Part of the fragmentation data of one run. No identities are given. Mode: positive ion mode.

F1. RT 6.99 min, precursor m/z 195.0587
83.011 <59>
108.997 <44>
110.028 <244>
111.014 <10>
111.030 <14>
123.002 <135>
138.028 <999>
139.031 <70>
195.059 <255>

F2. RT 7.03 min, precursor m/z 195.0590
83.011 <66>
108.996 <31>
110.028 <220>
111.013 <18>
111.031 <15>
123.003 <118>
138.029 <999>
139.032 <49>
195.059 <301>

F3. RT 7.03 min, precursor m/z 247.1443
80.899 <95>
104.946 <65>
107.016 <156>
124.046 <999>
125.048 <128>
148.052 <286>
160.989 <51>
162.874 <52>
165.081 <68>
184.860 <197>
245.076 <60>

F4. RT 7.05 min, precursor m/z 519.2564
104.948 <57>
134.964 <26>
160.985 <32>
184.858 <185>
186.967 <38>
195.063 <20>
237.006 <20>
284.801 <21>
296.887 <39>
459.364 <24>
516.446 <42>
517.464 <20>
519.258 <999>

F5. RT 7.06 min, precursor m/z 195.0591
68.993 <11>
83.011 <53>
108.996 <50>
110.028 <227>
111.031 <15>
123.002 <130>
138.029 <999>
139.032 <68>
195.059 <245>

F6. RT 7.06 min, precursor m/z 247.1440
80.901 <85>
83.012 <51>
104.948 <86>
107.922 <89>
124.047 <999>
148.051 <280>
162.968 <88>
165.082 <70>
166.978 <70>
184.857 <248>
189.082 <61>
190.087 <54>

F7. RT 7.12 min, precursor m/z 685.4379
104.948 <6>
160.985 <6>
175.005 <9>
184.859 <21>
195.063 <11>
266.875 <6>
284.793 <5>
346.777 <21>
519.255 <46>
520.277 <12>
683.519 <5>
685.439 <999>

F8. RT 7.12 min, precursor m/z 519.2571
104.949 <20>
107.924 <19>
120.946 <20>
132.946 <26>
156.953 <25>
182.865 <18>
184.858 <142>
195.067 <27>
237.009 <23>
252.127 <16>
277.109 <19>
399.057 <22>
437.182 <18>
517.357 <27>
519.257 <999>

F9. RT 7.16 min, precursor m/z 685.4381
107.924 <5>
137.024 <5>
160.001 <8>
160.986 <6>
175.000 <8>
184.858 <19>
186.963 <9>
280.847 <5>
519.256 <46>
520.272 <9>
683.375 <9>
685.437 <999>

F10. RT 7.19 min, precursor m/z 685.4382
64.925 <5>
100.067 <8>
104.948 <6>
120.947 <5>
134.961 <8>
175.000 <6>
184.856 <17>
196.964 <6>
271.270 <5>
346.774 <9>
519.254 <42>
520.255 <15>
683.421 <5>
683.561 <6>
685.436 <999>

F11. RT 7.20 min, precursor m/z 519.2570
104.948 <30>
132.948 <21>
134.966 <30>
148.978 <19>
160.983 <22>
182.866 <19>
184.859 <117>
185.859 <36>
186.965 <31>
211.071 <20>
212.069 <20>
237.008 <33>
271.991 <20>
273.081 <19>
296.884 <26>
320.223 <29>
337.096 <27>
517.334 <26>
517.369 <47>
519.256 <999>

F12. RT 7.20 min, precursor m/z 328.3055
72.030 <136>
90.043 <129>
104.947 <77>
160.985 <72>
162.018 <52>
162.965 <146>
166.973 <52>
184.858 <999>
185.861 <216>
186.863 <53>
197.047 <66>
255.102 <50>
283.241 <212>
284.249 <64>
326.367 <103>
328.303 <50>

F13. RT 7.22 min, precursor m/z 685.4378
120.946 <7>
134.964 <8>
156.953 <6>
184.858 <16>
195.060 <7>
237.009 <7>
284.798 <15>
346.777 <10>
496.262 <7>
519.260 <42>
520.269 <13>
683.318 <7>
683.353 <6>
683.389 <6>
683.447 <5>
685.438 <999>

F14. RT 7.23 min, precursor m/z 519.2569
104.948 <43>
154.054 <18>
160.985 <54>
161.989 <23>
175.004 <19>
182.864 <19>
184.859 <175>
186.966 <71>
224.857 <18>
254.952 <18>
357.190 <18>
399.047 <21>
437.192 <20>
517.358 <22>
517.454 <19>
519.258 <999>

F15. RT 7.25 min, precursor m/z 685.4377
156.954 <6>
175.001 <8>
184.857 <14>
346.775 <8>
519.258 <28>
520.265 <11>
663.344 <5>
685.438 <999>

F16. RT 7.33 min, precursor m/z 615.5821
104.948 <76>
107.923 <28>
132.950 <44>
134.964 <45>
156.948 <26>
160.984 <34>
174.999 <26>
184.858 <148>
186.965 <53>
195.058 <32>
196.968 <29>
226.854 <32>
266.871 <26>
268.980 <26>
274.943 <24>
282.869 <24>
285.793 <28>
308.858 <26>
399.057 <26>
613.525 <57>
613.564 <50>
615.579 <999>

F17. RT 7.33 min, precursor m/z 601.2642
93.026 <42>
120.944 <46>
134.965 <47>
160.985 <49>
175.001 <86>
184.859 <117>
185.857 <41>
186.863 <40>
186.964 <37>
195.066 <51>
519.258 <999>
520.263 <460>
521.259 <60>
544.922 <35>
598.487 <51>
599.203 <37>
599.401 <52>
599.444 <52>
599.518 <67>

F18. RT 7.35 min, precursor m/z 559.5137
120.947 <23>
134.965 <31>
181.061 <19>
183.032 <18>
184.858 <144>
228.960 <29>
237.008 <41>
312.858 <21>
315.166 <22>
519.262 <33>
557.305 <25>
557.483 <30>
559.516 <999>

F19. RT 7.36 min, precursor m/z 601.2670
123.001 <33>
134.963 <34>
160.985 <29>
176.980 <30>
184.861 <64>
186.965 <43>
195.058 <33>
251.102 <25>
282.867 <26>
283.086 <30>
346.776 <29>
417.202 <23>
455.247 <24>
519.257 <999>
520.261 <341>
521.261 <59>
598.526 <27>
599.407 <31>
599.476 <36>
599.517 <66>

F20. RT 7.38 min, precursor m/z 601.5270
104.946 <52>
107.923 <34>
120.946 <26>
134.964 <99>
160.983 <25>
174.999 <30>
184.859 <144>
186.968 <42>
203.873 <26>
245.018 <32>
249.088 <26>
266.869 <30>
314.961 <38>
336.928 <29>
337.089 <28>
346.778 <34>
519.257 <986>
520.259 <282>
521.264 <80>
525.897 <29>
599.409 <33>
599.458 <40>
599.503 <41>
601.526 <999>

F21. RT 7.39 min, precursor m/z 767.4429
100.066 <71>
102.082 <81>
120.948 <55>
134.966 <105>
156.952 <51>
160.983 <60>
172.985 <41>
176.981 <39>
184.860 <52>
266.868 <46>
284.797 <37>
346.775 <36>
459.200 <36>
519.259 <101>
520.265 <97>
685.437 <999>
686.442 <604>
687.448 <150>
765.412 <75>

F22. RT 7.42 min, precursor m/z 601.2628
120.946 <40>
123.003 <34>
164.980 <31>
176.035 <47>
184.859 <182>
266.873 <59>
281.117 <42>
296.889 <33>
318.875 <31>
337.187 <40>
346.772 <40>
362.749 <33>
517.454 <31>
519.258 <999>
520.262 <291>
521.267 <79>
599.415 <41>
599.500 <83>

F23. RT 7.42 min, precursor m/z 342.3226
120.948 <60>
162.017 <56>
176.034 <219>
176.983 <103>
184.858 <119>
253.119 <60>
283.244 <999>
284.249 <218>
340.378 <54>
342.325 <77>

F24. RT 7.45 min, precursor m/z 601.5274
104.949 <65>
133.980 <26>
134.964 <36>
148.983 <40>
175.001 <29>
204.958 <41>
228.958 <34>
251.105 <31>
266.868 <42>
337.089 <28>
366.812 <25>
517.261 <36>
519.257 <999>
520.261 <335>
521.264 <32>
526.874 <25>
543.395 <29>
579.924 <31>
599.401 <76>
599.509 <84>
601.528 <891>

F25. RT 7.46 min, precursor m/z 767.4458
100.068 <111>
101.070 <62>
102.085 <50>
104.063 <61>
104.950 <63>
110.015 <40>
120.945 <61>
266.871 <56>
346.773 <85>
519.254 <66>
520.259 <57>
683.267 <47>
685.439 <999>
686.443 <501>
687.447 <179>
765.420 <79>

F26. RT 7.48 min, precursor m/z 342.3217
80.897 <73>
104.947 <78>
160.984 <88>
162.873 <68>
176.984 <131>
184.863 <83>
259.109 <69>
283.244 <999>
284.247 <321>
340.380 <52>

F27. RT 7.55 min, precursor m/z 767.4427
100.070 <51>
101.070 <28>
104.948 <33>
110.017 <54>
123.000 <29>
134.967 <32>
184.857 <54>
186.963 <28>
237.081 <38>
270.955 <34>
298.992 <31>
519.256 <126>
520.260 <62>
683.269 <36>
685.438 <999>
686.442 <412>
687.445 <127>
688.459 <35>

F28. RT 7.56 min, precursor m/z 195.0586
68.991 <22>
83.012 <62>
108.995 <56>
110.028 <258>
111.011 <20>
111.029 <17>
123.002 <145>
124.006 <12>
138.028 <999>
139.032 <62>
151.063 <12>
163.027 <11>
195.059 <256>

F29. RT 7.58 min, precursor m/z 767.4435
104.949 <47>
110.016 <30>
134.963 <65>
156.948 <20>
160.003 <32>
184.857 <41>
186.970 <21>
204.898 <20>
228.960 <20>
237.011 <24>
285.792 <26>
519.254 <103>
685.439 <999>
686.441 <338>
687.440 <69>
688.438 <21>
765.425 <25>
765.502 <23>

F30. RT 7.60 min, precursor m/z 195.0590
68.996 <14>
80.996 <17>
83.011 <57>
98.051 <12>
107.028 <20>
108.014 <15>
108.997 <64>
110.028 <220>
111.036 <11>
123.002 <86>
124.070 <13>
136.012 <16>
136.037 <12>
138.029 <999>
139.033 <87>
195.058 <280>

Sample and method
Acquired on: impact HD
Material: ground coffee culture extract
Run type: medium control
Extract: 50% methanol in water
Time: day 7
Dataset: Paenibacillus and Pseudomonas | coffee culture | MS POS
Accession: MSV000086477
